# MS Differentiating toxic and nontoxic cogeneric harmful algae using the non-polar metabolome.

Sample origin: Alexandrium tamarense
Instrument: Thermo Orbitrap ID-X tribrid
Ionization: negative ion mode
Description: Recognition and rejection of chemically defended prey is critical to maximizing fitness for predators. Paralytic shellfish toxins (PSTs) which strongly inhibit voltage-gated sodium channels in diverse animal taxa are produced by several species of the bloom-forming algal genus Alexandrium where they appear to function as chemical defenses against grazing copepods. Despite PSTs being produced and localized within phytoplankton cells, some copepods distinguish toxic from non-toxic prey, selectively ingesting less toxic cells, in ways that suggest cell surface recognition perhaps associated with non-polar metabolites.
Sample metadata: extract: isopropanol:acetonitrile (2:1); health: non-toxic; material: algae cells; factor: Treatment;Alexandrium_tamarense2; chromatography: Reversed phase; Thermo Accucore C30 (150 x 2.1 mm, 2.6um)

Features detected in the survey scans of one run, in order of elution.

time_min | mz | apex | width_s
2.20 | 1726.068 | 2.8e5 | 3
2.20 | 503.315 | 2.7e5 | 3
2.20 | 721.177 | 2.7e5 | 4
2.20 | 379.252 | 2.4e5 | 3
2.20 | 401.143 | 6.1e5 | 4
2.20 | 748.370 | 3.6e5 | 3
2.20 | 562.323 | 2.1e5 | 3
2.20 | 521.361 | 1.9e5 | 3
2.20 | 451.380 | 1.4e5 | 6
2.20 | 413.339 | 1.2e5 | 3
2.21 | 767.426 | 4.2e5 | 4
2.21 | 703.338 | 2.4e5 | 3
2.21 | 719.140 | 2.0e5 | 3
2.21 | 356.288 | 1.5e5 | 7
2.21 | 777.456 | 1.5e5 | 4
2.21 | 345.104 | 1.4e5 | 6
2.22 | 339.233 | 7.8e5 | 3
2.22 | 803.426 | 6.9e5 | 4
2.22 | 708.887 | 6.7e5 | 4
2.22 | 172.832 | 4.4e5 | 6
2.22 | 1415.785 | 2.4e5 | 4
2.22 | 1432.811 | 2.3e5 | 2
2.22 | 847.452 | 2.0e5 | 7
2.22 | 1011.986 | 1.9e5 | 2
2.22 | 563.343 | 1.8e5 | 3
2.22 | 560.380 | 1.7e5 | 3
2.22 | 795.457 | 1.4e5 | 3
2.23 | 816.512 | 7.7e5 | 4
2.23 | 748.431 | 7.4e5 | 3
2.23 | 881.449 | 7.0e5 | 4
2.23 | 483.300 | 4.7e5 | 4
2.23 | 453.195 | 4.1e5 | 3
2.23 | 174.829 | 4.1e5 | 5
2.23 | 885.409 | 3.1e5 | 3
2.23 | 494.394 | 3.0e5 | 8
2.23 | 1756.115 | 2.9e5 | 4
2.23 | 174.827 | 2.2e5 | 6
2.23 | 711.231 | 2.2e5 | 2
2.23 | 463.292 | 2.1e5 | 3
2.23 | 667.403 | 2.1e5 | 3
2.23 | 176.826 | 2.0e5 | 4
2.23 | 839.441 | 2.0e5 | 4
2.23 | 404.302 | 1.7e5 | 3
2.23 | 503.352 | 1.5e5 | 5
2.24 | 355.285 | 7.2e5 | 6
2.24 | 781.436 | 5.9e5 | 3
2.24 | 277.218 | 5.7e5 | 4
2.24 | 757.435 | 5.4e5 | 3
2.24 | 231.932 | 5.3e5 | 8
2.24 | 853.478 | 5.1e5 | 3
2.24 | 658.372 | 3.9e5 | 4
2.24 | 378.142 | 3.8e5 | 3
2.24 | 401.268 | 3.5e5 | 2
2.24 | 527.327 | 3.2e5 | 2
2.24 | 818.543 | 3.0e5 | 3
2.24 | 908.514 | 2.9e5 | 3
2.24 | 657.404 | 2.6e5 | 4
2.24 | 297.244 | 2.3e5 | 6
2.24 | 1710.106 | 2.1e5 | 3
2.24 | 375.148 | 1.8e5 | 3
2.24 | 753.516 | 1.8e5 | 20
2.24 | 1465.970 | 1.8e5 | 13
2.24 | 881.494 | 1.7e5 | 4
2.24 | 655.388 | 1.6e5 | 10
2.24 | 727.500 | 1.3e5 | 6
2.25 | 912.935 | 6.4e5 | 8
2.25 | 825.444 | 5.5e5 | 4
2.25 | 835.477 | 4.8e5 | 3
2.25 | 797.473 | 4.2e5 | 4
2.25 | 1033.539 | 2.5e5 | 6
2.25 | 803.472 | 2.1e5 | 3
2.25 | 829.465 | 2.0e5 | 3
2.25 | 511.329 | 1.7e5 | 3
2.25 | 383.259 | 1.5e5 | 4
2.26 | 703.145 | 7.9e5 | 4
2.26 | 882.574 | 5.1e5 | 3
2.26 | 422.286 | 3.7e5 | 3
2.26 | 915.515 | 3.2e5 | 3
2.26 | 482.349 | 2.1e5 | 3
2.26 | 567.299 | 1.7e5 | 5
2.26 | 427.380 | 1.6e5 | 4
2.26 | 653.373 | 1.5e5 | 5
2.26 | 741.516 | 1.4e5 | 4
2.26 | 455.014 | 1.4e5 | 10
2.26 | 869.471 | 1.3e5 | 3
2.27 | 723.417 | 7.4e5 | 4
2.27 | 384.312 | 4.9e5 | 3
2.27 | 641.406 | 4.8e5 | 4
2.27 | 629.322 | 4.0e5 | 5
2.27 | 1025.489 | 3.0e5 | 8
2.27 | 751.443 | 2.7e5 | 15
2.27 | 552.332 | 2.4e5 | 6
2.27 | 769.454 | 2.3e5 | 10
2.27 | 564.354 | 1.9e5 | 4
2.27 | 625.341 | 1.8e5 | 6
2.27 | 719.438 | 1.6e5 | 4
2.27 | 595.469 | 1.4e5 | 2
2.28 | 1335.828 | 3.8e5 | 4
2.28 | 713.389 | 3.3e5 | 3
2.28 | 939.536 | 3.0e5 | 6
